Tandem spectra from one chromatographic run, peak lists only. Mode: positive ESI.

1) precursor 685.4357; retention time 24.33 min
[(685.4357,1000)]

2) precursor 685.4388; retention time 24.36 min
[(683.6326,9), (685.4362,1000)]

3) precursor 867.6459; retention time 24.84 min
[(417.2076,93), (431.1870,229), (433.2398,317), (445.2022,305), (446.2102,151), (447.2191,223), (459.2181,439), (460.2262,612), (461.2336,454), (473.2340,132), (476.2583,79), (491.2426,103), (505.2246,281), (533.2546,688), (592.2695,214), (593.2766,1000), (594.2772,80), (867.6489,294)]

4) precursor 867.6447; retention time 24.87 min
[(417.2068,115), (431.1872,280), (433.2383,338), (445.2029,334), (445.2416,104), (446.2096,216), (447.2169,205), (459.2167,588), (460.2255,775), (461.2335,657), (473.2353,171), (487.2484,91), (505.2233,277), (519.2396,96), (533.2538,778), (592.2690,196), (593.2755,1000), (867.6486,377)]

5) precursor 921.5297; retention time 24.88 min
[(464.1740,54), (483.2174,56), (493.1796,68), (522.1823,70), (537.2040,114), (538.2100,57), (625.2203,1000), (626.2247,443), (627.2198,379), (628.2230,119), (642.2231,64), (643.2319,431), (644.2340,171), (645.2303,126), (903.5198,159), (904.5214,103), (905.5157,78), (921.5287,102)]

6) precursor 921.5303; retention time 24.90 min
[(483.2174,64), (493.1789,58), (509.1745,63), (522.1794,80), (523.1857,65), (537.2053,110), (625.2203,1000), (626.2238,352), (627.2193,342), (628.2214,110), (642.2220,75), (643.2309,369), (644.2352,157), (645.2294,119), (903.5159,174), (904.5198,92), (905.5197,83), (921.5298,59)]

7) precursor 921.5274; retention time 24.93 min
[(483.2184,68), (493.1787,73), (495.1588,66), (507.1599,64), (522.1814,81), (537.2042,157), (625.2216,1000), (626.2245,428), (627.2188,371), (628.2219,115), (642.2242,77), (643.2310,370), (644.2343,175), (645.2295,118), (903.5197,150), (904.5211,81), (905.5203,82), (921.5276,96)]

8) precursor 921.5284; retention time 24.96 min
[(493.1775,54), (494.1853,51), (509.1710,55), (522.1806,64), (523.1853,70), (537.2067,144), (625.2209,1000), (626.2243,441), (627.2206,317), (628.2213,102), (642.2227,64), (643.2313,376), (644.2329,128), (645.2301,124), (903.5177,168), (904.5203,89), (905.5198,59), (921.5272,65)]

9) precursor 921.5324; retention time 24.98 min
[(464.1751,54), (483.2179,59), (522.1805,58), (523.1888,62), (537.2059,133), (539.2033,83), (625.2208,1000), (626.2246,421), (627.2206,340), (628.2211,80), (642.2219,77), (643.2305,413), (644.2344,158), (645.2305,142), (903.5178,180), (904.5201,88), (905.5154,66), (921.5295,71)]

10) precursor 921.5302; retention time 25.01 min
[(483.2183,60), (509.1710,58), (520.1639,56), (522.1798,69), (537.2037,137), (538.2076,62), (625.2205,1000), (626.2238,400), (627.2199,336), (628.2216,83), (642.2211,59), (643.2311,362), (644.2318,140), (645.2296,96), (903.5179,152), (904.5215,103), (905.5151,63), (921.5264,56)]

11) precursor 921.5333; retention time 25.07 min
[(493.1782,66), (519.1931,61), (522.1805,70), (523.1879,57), (537.2055,181), (538.2083,56), (625.2208,1000), (626.2239,371), (627.2193,340), (628.2224,95), (642.2222,68), (643.2306,361), (644.2332,122), (645.2300,113), (903.5172,150), (904.5217,106), (905.5173,91), (921.5286,61)]

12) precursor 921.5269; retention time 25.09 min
[(493.1802,49), (522.1797,70), (523.1882,75), (537.2048,123), (538.2068,47), (539.2018,54), (625.2213,1000), (626.2245,340), (627.2200,340), (628.2225,104), (642.2249,51), (643.2311,336), (644.2340,132), (645.2277,101), (903.5174,132), (904.5229,97), (905.5162,66), (921.5292,76)]

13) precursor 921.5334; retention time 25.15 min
[(494.1870,56), (507.1584,79), (509.1728,64), (522.1806,73), (523.1876,81), (537.2057,186), (625.2214,1000), (626.2240,424), (627.2191,342), (628.2220,125), (642.2237,66), (643.2316,370), (644.2344,132), (645.2321,134), (903.5181,166), (904.5209,118), (905.5145,93), (921.5278,83)]

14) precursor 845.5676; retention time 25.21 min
[(417.2058,51), (419.2204,44), (431.1863,107), (432.1907,69), (433.2373,149), (434.2429,47), (445.2015,143), (446.2070,114), (447.2163,105), (459.2170,97), (460.2249,185), (461.2325,150), (462.2344,60), (474.2366,64), (505.2221,82), (506.2254,46), (533.2538,55), (845.5560,1000)]

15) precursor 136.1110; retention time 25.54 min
[(77.0388,46), (79.0549,81), (120.0812,147), (121.0889,127), (122.0843,56), (134.0972,94), (136.1122,1000)]

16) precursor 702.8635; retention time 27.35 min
[(90.9766,372), (158.9645,86), (226.9515,1000), (227.9554,47), (294.9397,110), (362.9264,216), (430.9138,99)]

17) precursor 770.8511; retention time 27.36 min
[(90.9768,542), (158.9646,136), (226.9517,1000), (294.9394,131), (362.9265,394), (430.9138,190)]

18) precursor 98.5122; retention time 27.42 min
[(55.9345,91), (57.9349,88), (68.9933,53), (72.9371,492), (74.9373,38), (77.9988,478), (78.9992,123), (79.9968,36), (81.9376,246), (82.9965,198), (83.9965,38), (86.0064,40), (87.0041,1000), (88.0044,257), (89.0018,79), (90.9482,43), (96.0094,144), (97.0097,179)]

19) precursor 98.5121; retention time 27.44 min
[(55.9343,105), (57.9347,60), (68.9937,65), (72.9371,440), (77.9988,476), (78.9989,66), (81.9374,253), (82.9966,188), (86.0062,54), (87.0040,1000), (88.0044,117), (89.0021,43), (90.9476,33), (96.0097,172), (96.9997,47), (97.0096,116)]

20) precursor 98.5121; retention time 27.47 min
[(55.9344,54), (68.9936,71), (72.9371,331), (77.9987,510), (78.9991,43), (81.9374,169), (82.9964,194), (86.0063,41), (87.0040,1000), (88.0043,102), (96.0094,159), (96.9998,31), (97.0099,44)]

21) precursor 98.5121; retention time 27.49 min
[(55.9343,49), (68.9935,91), (72.9370,298), (77.9988,529), (78.9993,35), (81.9373,169), (82.9965,250), (86.0064,55), (87.0040,1000), (88.0044,71), (96.0094,146), (97.0002,40), (97.0095,49)]

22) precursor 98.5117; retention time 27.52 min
[(55.9343,33), (68.9935,60), (72.9370,304), (77.9987,451), (81.9374,149), (82.9965,203), (86.0064,34), (87.0040,1000), (88.0042,49), (96.0093,144), (96.9998,35), (97.0096,43)]

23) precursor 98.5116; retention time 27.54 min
[(55.9342,43), (68.9934,83), (72.9370,278), (77.9987,521), (81.9373,137), (82.9966,271), (86.0064,40), (87.0040,1000), (88.0042,70), (96.0094,141), (97.0000,44)]

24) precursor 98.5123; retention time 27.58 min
[(55.9342,47), (68.9934,74), (72.9370,312), (77.0012,32), (77.9987,457), (81.9374,174), (82.9965,236), (86.0064,51), (87.0040,1000), (88.0044,52), (96.0093,156), (97.0094,42)]

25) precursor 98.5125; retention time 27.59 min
[(55.9344,90), (68.9934,62), (72.9371,397), (77.9987,468), (81.9375,233), (82.9967,206), (86.0063,44), (87.0040,1000), (88.0045,60), (96.0092,163), (97.0001,34), (97.0092,37)]

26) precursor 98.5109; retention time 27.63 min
[(55.9343,88), (68.9935,52), (70.9418,34), (72.9370,415), (77.9987,361), (81.9373,200), (82.9963,156), (86.0065,56), (87.0039,1000), (88.0043,61), (90.9480,34), (96.0094,173), (97.0095,35)]

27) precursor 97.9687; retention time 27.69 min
[(55.9344,101), (68.9935,48), (72.9370,322), (77.9987,417), (81.9374,210), (82.9966,207), (86.0062,55), (87.0040,1000), (88.0045,43), (96.0093,164)]

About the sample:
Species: Pseudo-nitzschia multistriata
Acquired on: Bruker Daltonics maXis series
Sample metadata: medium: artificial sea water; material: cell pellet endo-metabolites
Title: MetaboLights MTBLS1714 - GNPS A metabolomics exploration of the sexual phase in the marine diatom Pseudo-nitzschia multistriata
